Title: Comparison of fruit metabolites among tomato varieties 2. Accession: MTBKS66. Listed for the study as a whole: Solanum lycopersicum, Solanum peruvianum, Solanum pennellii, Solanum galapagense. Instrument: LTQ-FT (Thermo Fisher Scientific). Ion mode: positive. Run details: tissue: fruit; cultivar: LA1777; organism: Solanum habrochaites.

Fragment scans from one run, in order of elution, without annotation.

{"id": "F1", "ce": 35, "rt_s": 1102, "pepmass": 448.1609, "peak_list": [[286.1299,1000]]}

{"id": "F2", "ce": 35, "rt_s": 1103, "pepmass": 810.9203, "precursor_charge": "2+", "peak_list": [[665.7770,126],[666.4832,130],[680.0357,893],[680.9256,120],[722.5547,266],[736.3315,1000],[736.9511,911],[788.0737,353],[793.1854,131],[794.0999,65],[801.6453,75],[994.4492,62],[1065.3884,135],[1066.4164,65],[1164.4446,305],[1165.4479,154],[1221.5208,122],[1222.5312,76]]}

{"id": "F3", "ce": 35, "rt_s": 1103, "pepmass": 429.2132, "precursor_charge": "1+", "peak_list": [[158.0519,136],[184.1530,247],[266.7817,614],[287.1156,150],[295.2272,238],[309.2152,176],[324.0811,141],[333.7486,232],[338.7263,365],[341.0084,169],[364.3480,209],[365.1493,175],[366.6736,148],[377.0626,138],[383.1720,434],[411.1841,1000],[412.1235,691],[419.8812,521]]}

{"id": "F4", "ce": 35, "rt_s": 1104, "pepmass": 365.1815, "peak_list": [[185.1078,199],[203.2006,1000],[266.1567,101],[274.7444,128],[277.3436,134],[283.1138,739],[284.1271,208],[298.1962,132],[305.0855,107],[307.2657,218],[327.7790,108],[329.2228,203],[333.2544,115],[337.2000,125],[347.0998,962],[348.1537,539],[356.0744,406],[356.7930,760]]}

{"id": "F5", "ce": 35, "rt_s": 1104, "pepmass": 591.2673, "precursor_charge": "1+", "peak_list": [[337.2289,238],[410.7520,118],[415.2922,160],[428.1764,212],[429.1811,615],[456.2894,99],[494.8234,242],[501.1408,158],[501.7466,141],[510.2597,417],[535.4602,147],[536.5777,178],[545.2008,143],[555.3040,324],[559.3298,192],[573.2031,1000],[574.1561,270],[576.3308,98]]}

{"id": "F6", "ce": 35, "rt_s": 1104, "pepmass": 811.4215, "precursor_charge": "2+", "peak_list": [[666.2292,103],[667.0101,46],[680.2557,559],[680.9589,131],[722.7676,106],[723.4933,56],[728.2156,50],[736.7147,1000],[737.4963,305],[788.5051,217],[794.0518,78],[802.0913,53],[1065.4546,48],[1066.5326,84],[1164.5261,95],[1165.5435,166],[1166.5129,67],[1222.6169,65]]}

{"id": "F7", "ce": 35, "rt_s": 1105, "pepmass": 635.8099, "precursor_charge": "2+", "peak_list": [[221.1539,313],[225.0309,254],[369.3873,237],[370.2764,268],[387.1269,636],[473.1582,425],[474.1476,222],[489.3381,182],[547.3492,157],[575.3470,253],[581.2289,154],[591.5154,229],[598.9097,156],[600.1692,241],[603.4559,147],[604.3708,168],[617.2794,1000],[618.3069,451]]}

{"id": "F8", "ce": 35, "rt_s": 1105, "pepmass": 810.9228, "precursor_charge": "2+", "peak_list": [[666.0796,137],[680.0504,517],[680.8727,41],[722.6432,128],[736.5574,1000],[737.4772,119],[788.0560,168],[793.1090,80],[793.8726,48],[1065.4912,76],[1066.4656,42],[1164.5055,164],[1165.4666,92],[1221.5344,60],[1222.5044,61]]}

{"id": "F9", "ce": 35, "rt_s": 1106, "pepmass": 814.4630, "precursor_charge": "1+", "peak_list": [[574.3113,273],[605.2541,77],[634.3140,1000],[652.3535,59]]}

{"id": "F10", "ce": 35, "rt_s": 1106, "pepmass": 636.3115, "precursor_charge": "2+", "peak_list": [[221.1982,170],[255.2580,89],[370.2316,420],[388.0790,321],[454.2797,84],[474.2028,205],[540.6329,113],[545.9960,135],[555.4545,135],[562.3986,124],[563.9833,87],[590.1607,102],[591.1488,98],[593.9797,120],[600.2364,109],[604.1628,204],[617.2771,109],[618.2792,1000]]}

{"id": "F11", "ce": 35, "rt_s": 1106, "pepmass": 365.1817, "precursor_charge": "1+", "peak_list": [[185.0961,88],[203.1894,209],[249.2703,61],[277.2186,77],[284.0404,80],[293.0785,79],[309.1107,62],[311.1575,76],[319.1930,114],[324.1173,89],[329.3434,205],[333.1425,83],[342.3014,104],[347.1391,1000],[348.0528,259],[351.1081,101],[356.0997,61],[356.8799,60]]}

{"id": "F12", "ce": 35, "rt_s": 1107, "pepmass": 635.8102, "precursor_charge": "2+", "peak_list": [[221.1951,153],[225.2219,195],[386.1418,231],[387.1118,563],[388.2754,172],[397.2540,279],[423.2114,172],[444.0811,155],[473.2399,167],[474.2610,285],[489.2870,153],[575.4394,657],[581.2318,174],[603.3621,319],[604.3480,330],[617.2640,1000],[618.2411,599],[626.5540,151]]}

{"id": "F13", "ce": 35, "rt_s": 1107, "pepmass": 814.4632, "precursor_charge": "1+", "peak_list": [[574.3047,254],[605.2253,68],[634.3072,1000],[652.2899,44]]}

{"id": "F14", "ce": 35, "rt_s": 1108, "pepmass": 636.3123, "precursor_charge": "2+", "peak_list": [[221.0087,192],[370.3043,941],[388.1978,475],[454.2181,204],[464.0477,227],[473.3918,473],[474.1810,364],[548.6403,313],[555.0759,502],[557.3323,243],[573.5536,267],[582.2421,234],[604.2469,409],[605.4898,208],[614.1293,453],[618.0231,1000],[619.1370,264],[620.6142,213]]}

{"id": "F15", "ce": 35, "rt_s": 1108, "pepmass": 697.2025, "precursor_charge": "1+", "peak_list": [[373.4045,230],[411.8818,168],[431.1367,139],[505.0049,193],[534.6535,262],[535.4184,595],[549.1141,331],[579.5547,176],[591.6197,181],[601.0023,459],[609.9988,148],[616.1865,305],[650.2070,133],[665.2277,149],[679.1639,1000],[680.2891,176],[681.5674,201],[684.4184,200]]}

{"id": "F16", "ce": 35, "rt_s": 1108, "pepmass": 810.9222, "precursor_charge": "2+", "peak_list": [[666.0494,232],[679.8190,487],[680.4407,405],[722.6108,243],[727.9427,52],[736.3006,1000],[736.9593,817],[788.0554,254],[788.9368,44],[792.7315,58],[793.5289,135],[994.4138,64],[1065.3757,125],[1066.4314,48],[1164.4907,261],[1165.4805,160],[1221.5062,107],[1222.4664,77]]}

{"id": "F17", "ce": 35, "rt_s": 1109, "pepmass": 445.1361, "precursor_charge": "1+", "peak_list": [[177.1001,298],[223.2592,113],[247.0701,416],[251.0197,163],[282.1506,135],[283.0104,475],[314.3136,103],[332.3456,120],[346.2615,162],[353.1579,1000],[354.7262,98],[359.1248,274],[374.3585,177],[407.9165,180],[418.1559,118],[426.3917,144],[427.2365,818],[428.2522,298]]}

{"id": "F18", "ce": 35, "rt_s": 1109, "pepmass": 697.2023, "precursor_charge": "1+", "peak_list": [[327.1219,124],[355.1988,154],[423.3554,136],[456.8898,207],[494.0510,124],[530.5288,190],[533.9496,143],[535.1580,912],[586.6641,258],[592.1161,167],[601.0009,311],[615.7944,265],[623.9778,182],[633.5037,122],[651.0833,159],[664.7741,135],[679.2501,1000],[680.2737,142]]}

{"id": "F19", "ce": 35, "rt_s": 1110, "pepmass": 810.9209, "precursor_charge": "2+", "peak_list": [[665.7778,110],[666.3936,98],[680.0392,995],[680.9456,101],[722.5558,182],[727.7919,91],[736.3210,1000],[736.9570,764],[788.0894,355],[793.5091,158],[994.3943,52],[995.4019,44],[1065.4255,161],[1066.4408,56],[1164.4899,308],[1165.5229,165],[1221.4873,107],[1222.5470,82]]}

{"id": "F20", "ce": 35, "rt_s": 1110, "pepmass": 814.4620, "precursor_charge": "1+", "peak_list": [[574.3278,363],[605.2095,65],[634.3165,1000],[652.3151,153],[796.0693,47]]}

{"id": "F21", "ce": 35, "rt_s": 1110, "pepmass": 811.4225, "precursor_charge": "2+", "peak_list": [[666.3894,95],[680.2302,487],[680.9798,154],[722.7736,127],[728.1011,89],[736.7827,1000],[737.4857,319],[788.4357,242],[793.2095,56],[793.8482,74],[802.1033,41],[1066.4797,71],[1164.6160,122],[1165.5198,143],[1166.5519,53],[1222.5502,77]]}

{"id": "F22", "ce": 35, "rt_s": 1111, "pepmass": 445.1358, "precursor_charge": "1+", "peak_list": [[145.0791,113],[177.1857,852],[179.1093,190],[209.0159,139],[229.2507,117],[247.1993,814],[261.1111,149],[268.8119,208],[281.3193,124],[314.2414,287],[335.1864,144],[353.2328,377],[409.2186,138],[413.2458,260],[417.3326,119],[423.7512,237],[427.1111,1000],[428.4251,104]]}

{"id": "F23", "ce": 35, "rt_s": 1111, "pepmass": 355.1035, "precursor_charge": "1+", "peak_list": [[105.0624,57],[163.0594,1000],[179.1253,417],[193.0388,70],[215.1131,72],[221.1596,212],[319.1656,123],[337.0245,111]]}

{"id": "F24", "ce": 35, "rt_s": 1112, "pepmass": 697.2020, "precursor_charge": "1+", "peak_list": [[371.4394,85],[420.3010,89],[470.4342,102],[504.9575,161],[517.2723,94],[535.1114,487],[590.0961,92],[600.6223,311],[603.2932,99],[607.3903,88],[616.1023,149],[628.2525,144],[635.5208,132],[653.2548,141],[661.2430,105],[665.2078,151],[675.2808,85],[679.1797,1000]]}

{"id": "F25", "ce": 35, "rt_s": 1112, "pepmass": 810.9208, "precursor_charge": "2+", "peak_list": [[666.0182,276],[679.8351,540],[680.5343,337],[722.5222,199],[727.6239,68],[736.2541,1000],[736.9725,901],[788.0810,365],[792.5971,56],[793.5358,145],[801.8860,49],[994.3591,69],[1065.4338,105],[1164.4646,262],[1165.5529,184],[1221.5122,111],[1222.5161,78]]}

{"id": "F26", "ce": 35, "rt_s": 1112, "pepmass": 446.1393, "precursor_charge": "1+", "peak_list": [[133.0227,112],[178.0643,83],[246.9835,79],[264.9406,90],[266.1574,132],[269.0852,110],[284.1974,175],[330.1302,92],[355.3022,100],[358.3614,143],[411.1243,289],[415.2537,1000],[421.1528,91],[422.8505,214],[428.1363,101],[429.0182,120],[430.4740,119],[438.2205,109]]}

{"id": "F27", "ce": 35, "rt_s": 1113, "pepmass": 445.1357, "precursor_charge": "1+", "peak_list": [[145.1146,81],[177.0756,1000],[201.0695,49],[229.0820,46],[243.1256,70],[247.2159,344],[261.1783,79],[269.1181,555],[314.2496,139],[326.2836,81],[335.1077,264],[353.0246,890],[409.2236,59],[412.1584,42],[413.2479,240],[415.0923,70],[426.9869,650],[436.6688,71]]}

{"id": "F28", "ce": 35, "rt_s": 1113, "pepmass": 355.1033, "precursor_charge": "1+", "peak_list": [[105.0424,80],[122.9883,58],[163.1057,1000],[179.0798,545],[193.1621,61],[215.1292,68],[221.1031,251],[263.1134,46],[319.2254,140],[337.0547,146]]}

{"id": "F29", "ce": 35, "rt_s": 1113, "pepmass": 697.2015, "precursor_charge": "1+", "peak_list": [[479.1920,158],[496.2292,207],[503.6698,218],[505.1543,568],[519.7671,122],[535.2914,638],[557.9075,125],[573.0560,298],[579.3200,140],[583.3740,124],[600.6809,200],[601.3867,133],[632.2529,286],[661.3115,239],[665.2696,145],[668.1458,191],[674.8073,152],[679.1128,1000]]}

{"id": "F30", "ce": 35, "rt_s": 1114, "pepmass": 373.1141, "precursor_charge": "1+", "peak_list": [[164.1375,41],[178.9792,173],[197.0939,315],[242.3030,68],[307.1970,93],[316.2349,42],[324.1233,40],[327.1562,77],[328.3696,41],[337.0688,85],[342.2761,85],[355.1281,1000],[356.0843,196],[357.3941,48],[364.1675,63],[365.1941,43]]}

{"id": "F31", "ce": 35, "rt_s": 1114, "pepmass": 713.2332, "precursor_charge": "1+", "peak_list": [[356.9310,160],[430.3000,156],[494.7546,177],[519.9669,186],[521.3080,218],[531.8005,174],[551.3177,339],[554.4808,263],[585.8347,143],[603.4416,159],[616.5319,157],[637.0733,140],[665.3016,252],[668.3766,227],[681.3630,148],[685.3414,193],[694.6618,177],[695.3364,1000]]}

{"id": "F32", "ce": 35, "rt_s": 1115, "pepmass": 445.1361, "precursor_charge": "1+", "peak_list": [[145.0848,47],[177.1770,1000],[243.0521,43],[247.2510,199],[261.1641,113],[269.0344,423],[314.2153,92],[335.1096,85],[353.0790,719],[399.1735,44],[409.3102,47],[413.3668,66],[427.0298,645]]}

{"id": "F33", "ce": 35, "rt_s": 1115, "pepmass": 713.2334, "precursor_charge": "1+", "peak_list": [[445.2522,148],[537.1600,119],[551.1961,218],[589.1642,154],[603.1666,195],[608.2110,250],[613.5162,137],[617.2642,139],[620.4879,107],[632.3480,194],[638.3018,231],[659.2047,277],[687.9312,136],[694.4988,182],[695.1624,1000],[696.2271,276],[701.3111,160],[704.2595,132]]}

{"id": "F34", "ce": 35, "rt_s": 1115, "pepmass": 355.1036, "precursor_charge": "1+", "peak_list": [[105.1080,94],[123.1596,95],[163.1040,665],[169.1754,54],[179.1421,1000],[187.0653,44],[193.0248,57],[197.0905,89],[215.0358,152],[221.0715,458],[263.1049,89],[319.0742,283],[337.1398,178]]}

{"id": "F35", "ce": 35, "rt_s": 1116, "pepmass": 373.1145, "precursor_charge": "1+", "peak_list": [[177.0415,43],[178.9567,311],[197.0762,247],[242.1303,207],[327.2076,50],[328.2099,66],[329.1721,53],[350.0013,52],[355.0979,1000],[356.0854,49],[356.7562,61]]}

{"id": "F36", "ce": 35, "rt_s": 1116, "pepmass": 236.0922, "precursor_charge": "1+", "peak_list": [[86.1199,1000],[87.1521,444]]}

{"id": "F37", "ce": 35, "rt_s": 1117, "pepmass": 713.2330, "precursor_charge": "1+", "peak_list": [[388.2062,109],[505.0765,99],[521.2252,101],[551.4231,177],[573.6498,112],[593.8650,116],[601.2985,163],[610.3599,239],[615.6396,102],[616.9722,273],[620.7564,132],[631.8597,178],[638.3543,1000],[639.4662,131],[656.2039,234],[674.7665,110],[695.2586,538],[696.3123,388]]}

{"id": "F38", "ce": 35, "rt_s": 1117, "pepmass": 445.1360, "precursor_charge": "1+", "peak_list": [[177.0256,1000],[269.0487,200],[284.1899,83],[292.7996,55],[323.0712,101],[333.9476,62],[335.0645,64],[341.2849,65],[351.9762,57],[353.1618,771],[384.4433,71],[399.3183,58],[400.9996,202],[409.2718,78],[427.0699,592],[428.3637,113],[435.9389,118],[436.8161,72]]}

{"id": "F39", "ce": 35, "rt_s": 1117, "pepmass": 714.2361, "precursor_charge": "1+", "peak_list": [[286.3315,88],[390.3334,306],[453.4141,112],[481.3724,149],[504.7197,116],[511.2711,123],[552.0750,162],[570.2641,233],[613.5214,88],[627.6308,116],[638.2239,109],[639.2132,836],[657.1154,129],[667.1137,93],[682.4849,244],[695.6061,103],[696.2650,1000],[697.3040,390]]}

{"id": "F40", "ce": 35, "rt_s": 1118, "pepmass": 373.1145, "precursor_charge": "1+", "peak_list": [[131.1451,57],[179.0775,153],[197.0795,247],[215.2311,68],[225.1884,122],[242.1268,891],[260.1644,121],[313.3181,113],[323.1325,49],[345.2249,52],[355.0508,1000],[356.0165,81],[357.8170,64],[364.1452,66]]}

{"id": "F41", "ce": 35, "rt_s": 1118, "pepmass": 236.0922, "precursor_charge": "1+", "peak_list": [[86.0970,1000],[87.1782,512]]}

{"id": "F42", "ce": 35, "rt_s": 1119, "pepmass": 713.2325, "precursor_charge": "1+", "peak_list": [[254.1502,141],[285.1935,44],[460.2888,46],[505.3414,103],[551.3069,44],[569.3729,156],[610.4336,94],[621.3671,44],[638.2733,1000],[656.3875,97],[667.4283,44],[695.2045,298],[696.3835,448],[703.9239,53]]}

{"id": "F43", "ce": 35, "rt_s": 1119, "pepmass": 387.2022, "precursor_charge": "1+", "peak_list": [[161.1597,42],[189.2023,153],[207.1718,1000],[224.9286,442],[333.3145,44],[351.0872,155],[368.4133,181],[369.2262,445]]}

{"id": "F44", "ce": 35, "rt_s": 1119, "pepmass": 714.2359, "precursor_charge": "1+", "peak_list": [[254.2259,70],[354.2946,76],[355.2439,84],[390.3814,104],[430.2369,52],[444.1144,49],[521.9940,128],[552.1313,97],[570.4268,138],[594.4286,58],[632.5997,60],[638.3007,196],[639.2737,1000],[657.3592,148],[678.3054,55],[696.2877,649],[697.2679,297],[698.3499,73]]}

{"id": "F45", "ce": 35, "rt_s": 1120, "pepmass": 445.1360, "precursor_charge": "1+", "peak_list": [[176.1670,153],[251.2014,117],[254.0031,98],[263.0906,156],[268.9811,116],[293.2042,84],[335.1270,121],[337.3711,84],[353.1156,882],[359.2546,181],[373.9548,84],[397.1836,108],[399.3385,87],[400.9546,245],[422.4016,105],[426.9588,1000],[427.7904,149],[436.2077,171]]}

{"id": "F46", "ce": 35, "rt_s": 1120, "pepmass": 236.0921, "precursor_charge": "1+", "peak_list": [[81.1000,136],[152.1786,46],[166.2063,1000],[180.0878,174],[191.0467,171],[201.1633,52],[204.1221,142],[218.0072,106],[221.0535,74]]}

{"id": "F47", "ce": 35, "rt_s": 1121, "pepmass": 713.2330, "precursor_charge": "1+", "peak_list": [[254.1344,124],[285.3256,59],[354.2368,41],[429.1793,83],[505.2692,165],[551.2972,56],[569.3848,161],[610.4911,40],[638.2477,1000],[656.3492,80],[695.2867,311],[696.3906,371]]}

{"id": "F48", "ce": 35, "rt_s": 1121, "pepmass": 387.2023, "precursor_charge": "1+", "peak_list": [[149.1816,98],[189.1812,103],[207.0728,1000],[225.0115,368],[351.1743,55],[367.8737,73],[368.8534,451]]}

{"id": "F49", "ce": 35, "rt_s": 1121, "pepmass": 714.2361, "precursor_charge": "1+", "peak_list": [[254.1369,68],[487.1608,54],[505.3057,61],[506.3105,73],[528.1482,72],[569.2067,62],[570.2433,95],[611.2255,73],[617.7902,66],[624.3807,95],[638.2958,392],[639.2551,1000],[640.4893,54],[657.2709,107],[664.4644,65],[681.1729,55],[696.3187,657],[697.3455,371]]}

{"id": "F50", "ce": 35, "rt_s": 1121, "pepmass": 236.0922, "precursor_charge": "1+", "peak_list": [[86.1106,1000]]}

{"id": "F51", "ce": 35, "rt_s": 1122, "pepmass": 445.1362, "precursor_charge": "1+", "peak_list": [[177.0380,706],[283.2147,728],[348.0354,579],[349.0782,908],[353.3133,666],[365.1472,270],[374.7923,274],[379.4521,308],[385.2385,292],[398.8825,275],[401.4231,278],[404.1753,275],[406.8151,286],[407.7301,403],[415.4543,329],[417.1623,385],[427.1653,1000],[436.2242,299]]}

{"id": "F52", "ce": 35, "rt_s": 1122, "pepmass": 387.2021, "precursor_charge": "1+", "peak_list": [[149.1600,62],[189.2040,91],[207.1393,1000],[224.9099,343],[351.2378,55],[368.3570,132],[369.0132,308]]}

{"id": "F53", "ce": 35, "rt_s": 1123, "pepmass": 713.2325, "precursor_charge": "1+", "peak_list": [[254.1819,73],[354.2044,65],[429.2970,104],[442.1838,42],[460.4070,60],[505.3449,79],[521.3879,57],[551.3528,50],[569.2050,123],[610.2900,100],[616.5334,62],[638.2840,1000],[656.1965,100],[667.2094,42],[681.5786,42],[695.1959,364],[696.4213,417]]}

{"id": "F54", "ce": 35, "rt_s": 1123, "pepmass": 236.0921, "peak_list": [[86.0946,1000],[87.0896,504]]}

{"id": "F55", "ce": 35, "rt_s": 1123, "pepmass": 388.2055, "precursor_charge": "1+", "peak_list": [[195.1394,52],[231.1954,94],[334.1778,64],[352.1168,424],[370.1517,1000],[371.2032,107]]}

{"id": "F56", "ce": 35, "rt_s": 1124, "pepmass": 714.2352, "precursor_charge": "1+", "peak_list": [[268.2690,112],[470.2192,80],[522.0047,102],[538.2139,82],[551.7077,98],[552.4566,94],[570.7065,176],[602.2427,79],[615.0627,165],[617.6019,111],[618.7323,89],[620.9589,103],[633.3417,81],[639.2203,644],[660.3145,113],[678.1931,79],[696.3537,1000],[697.3943,242]]}

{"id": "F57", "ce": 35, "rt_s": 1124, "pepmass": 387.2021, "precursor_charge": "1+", "peak_list": [[171.2000,71],[199.0131,215],[207.2115,997],[225.1114,337],[230.2503,82],[233.2048,55],[256.1106,58],[280.0898,82],[305.2126,105],[306.2751,72],[328.9620,52],[333.2363,61],[339.1966,47],[351.1101,266],[359.0302,45],[369.0215,1000],[370.1121,197],[378.2759,447]]}

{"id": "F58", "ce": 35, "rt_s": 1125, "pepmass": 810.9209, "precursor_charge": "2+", "peak_list": [[666.0671,172],[680.0392,767],[680.9228,94],[722.6174,176],[727.6170,74],[736.3381,1000],[737.0286,641],[788.1240,239],[793.4476,145],[801.6280,62],[994.3987,53],[1065.4639,101],[1066.5297,54],[1164.4812,252],[1165.5021,173],[1221.4968,114],[1222.4397,67]]}

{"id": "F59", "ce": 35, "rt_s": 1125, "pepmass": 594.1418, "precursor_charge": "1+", "peak_list": [[402.0892,1000]]}

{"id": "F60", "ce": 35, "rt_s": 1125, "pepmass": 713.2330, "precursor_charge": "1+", "peak_list": [[371.3220,178],[469.2565,96],[505.2613,129],[551.1452,146],[569.4344,194],[584.2682,107],[600.8202,130],[621.7278,97],[632.0322,182],[638.3524,1000],[656.4697,93],[659.3002,105],[681.0895,89],[690.3802,108],[695.2809,789],[696.2289,120],[697.1858,141],[703.9878,106]]}

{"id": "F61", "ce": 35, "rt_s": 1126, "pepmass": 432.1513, "peak_list": [[198.1613,93],[216.0669,193],[234.0689,1000],[252.0793,839],[269.9921,748],[395.9647,46],[414.0348,136]]}

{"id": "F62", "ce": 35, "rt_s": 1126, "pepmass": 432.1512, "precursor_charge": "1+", "peak_list": [[198.1230,83],[216.1466,147],[234.1352,1000],[252.0682,775],[270.0287,690],[396.0835,59],[414.1479,124]]}

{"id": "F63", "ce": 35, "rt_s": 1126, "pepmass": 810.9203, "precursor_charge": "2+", "peak_list": [[665.9973,205],[680.0269,931],[680.9258,96],[722.4156,175],[723.1539,100],[727.6880,85],[736.3228,1000],[736.9761,951],[788.0986,256],[792.8395,69],[793.5112,143],[994.3632,58],[1065.4908,132],[1066.4692,56],[1164.4946,289],[1165.5164,214],[1221.5203,110],[1222.5347,90]]}

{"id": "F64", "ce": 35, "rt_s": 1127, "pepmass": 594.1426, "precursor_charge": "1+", "peak_list": [[402.0670,1000]]}

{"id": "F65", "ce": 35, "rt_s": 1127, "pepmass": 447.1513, "peak_list": [[226.1920,160],[254.8509,151],[267.0787,146],[285.0170,243],[287.1790,169],[307.3380,200],[331.2540,129],[356.7917,192],[365.0989,250],[366.1777,280],[372.1042,128],[410.3186,115],[411.4068,264],[415.3834,234],[416.3983,180],[429.2201,1000],[429.9203,303],[431.4642,151]]}

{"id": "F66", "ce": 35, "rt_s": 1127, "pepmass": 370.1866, "peak_list": [[122.0219,51],[208.2091,1000],[249.0933,61],[272.9092,67],[281.2498,56],[334.2639,69],[339.7386,55],[342.2278,41],[352.1669,278],[353.1770,93]]}

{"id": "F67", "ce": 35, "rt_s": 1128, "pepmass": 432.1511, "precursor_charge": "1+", "peak_list": [[198.0826,100],[216.1571,183],[234.1125,1000],[252.0486,840],[270.0411,732],[396.1445,60],[414.0738,124]]}

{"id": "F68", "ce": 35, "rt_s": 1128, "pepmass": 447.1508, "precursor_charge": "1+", "peak_list": [[181.9647,103],[204.9032,181],[230.2933,99],[239.0617,184],[249.2031,103],[258.0572,116],[264.2087,97],[271.0692,105],[285.1456,172],[344.3389,257],[360.3500,101],[365.8629,99],[381.3868,175],[390.0893,94],[401.1272,205],[429.1822,880],[430.1149,1000],[438.9590,158]]}

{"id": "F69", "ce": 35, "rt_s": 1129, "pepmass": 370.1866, "peak_list": [[177.1829,52],[178.1655,95],[208.2269,1000],[213.1880,55],[231.2547,92],[249.0997,61],[280.1991,56],[281.0995,137],[310.3367,40],[324.0610,142],[326.2391,92],[334.2336,144],[342.1782,73],[352.1212,623],[353.1168,159],[361.2517,131]]}

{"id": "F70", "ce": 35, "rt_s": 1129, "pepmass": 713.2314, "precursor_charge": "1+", "peak_list": [[254.1305,108],[299.2305,66],[405.2521,71],[505.4310,132],[521.1165,75],[551.3257,100],[569.2084,168],[584.3214,69],[587.2094,59],[589.5656,84],[593.6442,62],[610.1157,60],[617.5742,61],[638.2228,1000],[656.3919,97],[695.2060,435],[696.2014,260],[696.9390,70]]}

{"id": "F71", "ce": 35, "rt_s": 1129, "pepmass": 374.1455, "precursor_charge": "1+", "peak_list": [[177.1509,254],[195.0214,1000],[212.0156,93],[338.0651,78],[338.9251,83]]}

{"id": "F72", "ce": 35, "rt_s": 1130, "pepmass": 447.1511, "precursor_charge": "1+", "peak_list": [[209.0991,100],[285.0999,619],[317.3635,179],[325.3557,140],[331.2881,160],[343.2764,221],[351.3729,208],[354.2506,164],[358.8874,392],[373.7071,103],[401.2488,257],[405.4110,97],[418.0588,104],[420.0704,163],[423.9734,152],[429.2585,1000],[430.2132,521],[437.7754,409]]}

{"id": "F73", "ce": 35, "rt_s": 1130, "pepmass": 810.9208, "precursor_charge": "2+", "peak_list": [[666.0851,105],[680.0735,495],[680.9307,56],[722.5295,129],[728.1022,53],[736.5438,1000],[737.3902,117],[788.1284,191],[793.5497,57],[801.6183,42],[994.4662,45],[1065.3730,81],[1066.5132,42],[1164.4833,178],[1165.4973,102],[1221.4102,61],[1222.4961,41]]}

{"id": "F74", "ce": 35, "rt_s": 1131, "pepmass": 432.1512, "peak_list": [[198.0885,127],[216.1413,175],[234.0865,1000],[252.0843,885],[270.0353,732],[396.1715,67],[414.1559,118]]}
